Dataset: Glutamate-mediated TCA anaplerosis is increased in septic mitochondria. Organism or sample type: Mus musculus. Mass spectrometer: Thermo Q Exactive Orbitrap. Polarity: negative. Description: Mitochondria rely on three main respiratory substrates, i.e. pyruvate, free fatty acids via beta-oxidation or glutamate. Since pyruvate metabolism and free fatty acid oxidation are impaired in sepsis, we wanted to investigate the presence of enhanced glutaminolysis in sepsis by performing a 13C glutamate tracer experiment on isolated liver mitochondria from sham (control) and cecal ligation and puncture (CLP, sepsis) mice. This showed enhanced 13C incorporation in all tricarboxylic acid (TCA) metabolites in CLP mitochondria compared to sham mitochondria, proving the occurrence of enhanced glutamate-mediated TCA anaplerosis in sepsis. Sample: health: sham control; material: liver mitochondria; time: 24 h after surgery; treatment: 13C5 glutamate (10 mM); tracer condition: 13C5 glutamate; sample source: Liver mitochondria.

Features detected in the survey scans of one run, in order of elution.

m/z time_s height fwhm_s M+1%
139.007 848 3.2e5 12 -
151.063 848 3.2e5 4 -
185.044 849 9.2e5 176 -
169.049 849 6.1e5 56 8
227.091 849 2.4e5 27 -
433.057 849 9.8e5 14 -
99.009 849 3.3e5 258 -
156.991 849 2.0e5 186 -
137.028 850 2.0e6 10 -
115.004 853 4.5e5 11 -
151.063 853 3.1e5 13 -
161.046 853 2.6e5 100 -
142.021 855 8.9e5 207 -
223.021 855 1.8e6 185 -
181.010 855 6.0e5 167 -
246.982 855 3.4e5 67 -
279.099 858 3.0e6 11 14
147.030 858 4.3e5 20 -
152.047 858 2.8e5 10 -
127.002 858 9.2e5 197 4
305.024 858 5.8e5 184 -
113.022 863 9.9e5 186 -
139.007 863 4.0e5 15 -
151.063 863 3.1e5 19 -
316.189 863 2.0e5 11 20
161.082 864 3.4e5 26 -
119.035 866 2.8e5 8 -
94.981 869 2.8e5 167 -
565.049 870 4.6e5 10 17
293.115 871 3.3e6 9 16
315.097 871 8.6e5 9 14
164.072 871 2.2e5 12 -
261.089 871 6.0e5 10 15
119.035 871 2.9e5 9 -
301.081 872 5.9e5 10 14
128.036 873 5.6e5 12 -
188.057 874 4.0e6 8 8
193.074 874 8.3e5 8 -
144.067 874 4.3e5 15 10
315.134 874 5.7e5 11 16
346.057 874 2.4e5 9 15
210.039 875 5.7e5 8 7
302.152 876 5.5e5 13 20
606.076 876 4.7e5 8 19
375.155 876 4.6e5 11 22
318.110 876 3.2e5 9 15
167.033 878 4.1e5 15 8
145.051 879 7.8e5 17 -
122.025 881 1.2e6 213 -
119.035 881 2.9e5 5 -
205.074 883 2.9e5 9 -
150.031 886 1.9e6 8 -
105.038 886 8.9e5 18 -
172.013 886 5.1e5 8 -
119.035 887 2.5e5 5 -
298.132 888 4.0e5 10 10
293.115 889 2.8e6 11 15
166.997 889 4.4e5 16 -
145.015 891 1.8e6 18 5
101.025 891 1.5e6 199 -
89.025 891 1.2e6 239 -
119.035 891 2.8e5 4 -
186.114 894 3.8e5 37 -
119.035 895 2.9e5 4 -
332.126 895 2.0e5 9 21
151.063 896 2.1e5 3 -
261.129 900 2.5e6 17 12
151.063 901 2.1e5 4 -
307.167 903 2.0e5 16 20
245.079 904 4.1e5 9 10
119.035 904 2.2e5 3 -
259.094 907 8.4e5 8 11
264.111 907 1.9e5 9 -
200.946 909 1.2e6 66 -
216.910 909 1.1e6 28 -
88.988 909 7.2e5 17 -
282.949 910 3.7e5 77 -
336.860 910 3.5e5 24 -
358.842 911 2.3e5 30 -
178.964 911 5.5e5 32 -
118.942 911 5.3e5 31 -
194.928 911 3.7e5 14 -
260.874 912 3.8e5 40 -
238.892 912 3.2e5 34 -
344.220 912 2.0e5 18 -
131.072 914 1.1e6 21 -
148.953 915 2.2e6 5 -
205.036 915 2.9e5 20 -
213.075 915 2.1e5 9 -
148.953 917 3.3e6 9 -
103.040 918 4.1e6 3 -
345.144 918 4.1e5 13 14
214.182 920 3.2e6 70 -
151.063 920 2.1e5 15 -
332.126 921 9.0e5 9 17
296.185 921 2.2e5 131 -
265.084 923 5.1e5 9 13
318.110 926 4.7e5 9 19
151.063 927 1.9e5 3 -
103.040 928 4.7e6 4 -
148.953 928 3.5e6 4 -
148.953 930 4.6e6 4 1
159.067 930 3.4e5 18 -
151.063 930 1.9e5 11 -
357.090 931 7.4e5 11 12
280.160 931 1.2e6 36 13
580.048 931 2.4e5 11 -
119.035 932 2.9e5 17 -
150.949 932 2.0e5 11 -
558.066 933 9.6e5 9 -
538.019 936 3.1e5 12 16
379.137 936 6.3e5 8 -
581.983 936 2.2e5 15 -
462.033 937 1.0e6 12 16
119.035 937 2.5e5 4 -
283.029 937 2.4e5 208 -
560.001 938 2.9e5 14 -
224.130 939 2.0e5 30 -
203.024 939 1.9e5 225 -
151.063 940 1.9e5 15 -
177.041 940 4.4e5 21 -
119.035 940 2.7e5 5 -
145.087 941 3.4e6 12 -
99.007 945 4.0e5 179 -
129.092 946 1.2e6 27 8
119.035 946 2.7e5 5 -
201.026 947 1.2e6 238 -
159.894 949 2.9e5 24 -
159.103 950 2.0e6 139 -
173.082 950 1.1e6 51 10
263.013 950 3.2e5 115 -
255.086 950 2.7e5 20 -
119.035 950 2.6e5 2 -
156.895 950 2.6e5 22 -
160.893 951 2.8e5 23 -
338.130 951 2.0e5 10 -
162.894 952 4.4e5 24 -
119.035 952 2.8e5 3 -
333.113 952 5.2e5 11 15
96.960 954 2.5e6 5 -
164.889 954 2.1e5 24 -
176.910 955 1.9e5 23 -
161.082 959 3.5e5 37 10
175.098 965 3.7e6 19 8
119.035 967 2.3e5 7 -
119.035 972 2.6e5 6 -
135.045 975 2.5e5 130 -
143.035 977 2.1e5 8 -
146.091 977 1.4e6 19 9
110.976 977 1.1e6 169 -
73.030 977 8.9e5 43 3
119.035 977 2.7e5 5 -
227.091 979 2.8e6 20 9
309.094 980 3.8e5 18 12
173.010 983 3.6e5 10 9
129.020 983 2.6e5 17 -
159.103 983 2.0e6 7 -
138.020 983 2.9e5 24 -
119.035 983 2.6e5 5 -
111.009 984 3.2e5 16 -
143.035 984 1.9e5 7 -
302.152 986 2.5e5 10 22
119.035 986 2.4e5 2 -
191.020 987 2.1e6 13 7
243.136 987 7.6e5 13 13
143.035 988 2.3e5 11 -
314.209 989 2.7e5 18 -
159.103 994 2.2e6 11 -
119.035 994 2.4e5 11 -
286.240 996 4.6e6 27 17
368.243 996 3.3e5 25 -
157.087 996 4.8e5 227 10
119.035 999 2.2e5 5 -
327.136 1000 1.2e6 12 19
300.194 1000 2.0e5 12 16
129.056 1012 4.8e5 44 -
191.020 1013 5.8e5 13 7
121.030 1021 2.0e6 30 8
159.103 1023 4.2e6 26 -
111.082 1023 1.1e6 29 8
155.072 1023 4.6e5 37 10
237.075 1023 2.0e5 28 14
172.098 1026 8.8e5 42 -
127.077 1027 3.1e5 40 -
325.175 1032 2.9e5 13 15
243.172 1032 4.5e6 31 13
103.040 1033 3.8e6 8 -
103.040 1035 3.6e6 2 -
103.040 1037 3.9e6 8 -
385.247 1040 2.0e5 14 -
103.040 1050 4.2e6 15 -
122.025 1054 8.8e5 24 -
103.040 1059 3.8e6 19 -
110.976 1059 1.3e6 87 -
145.087 1059 1.2e6 12 -
119.035 1059 2.7e5 28 -
288.183 1061 2.5e5 82 18
156.103 1065 1.1e6 135 -
242.110 1067 9.0e5 37 -
285.133 1067 2.8e5 17 -
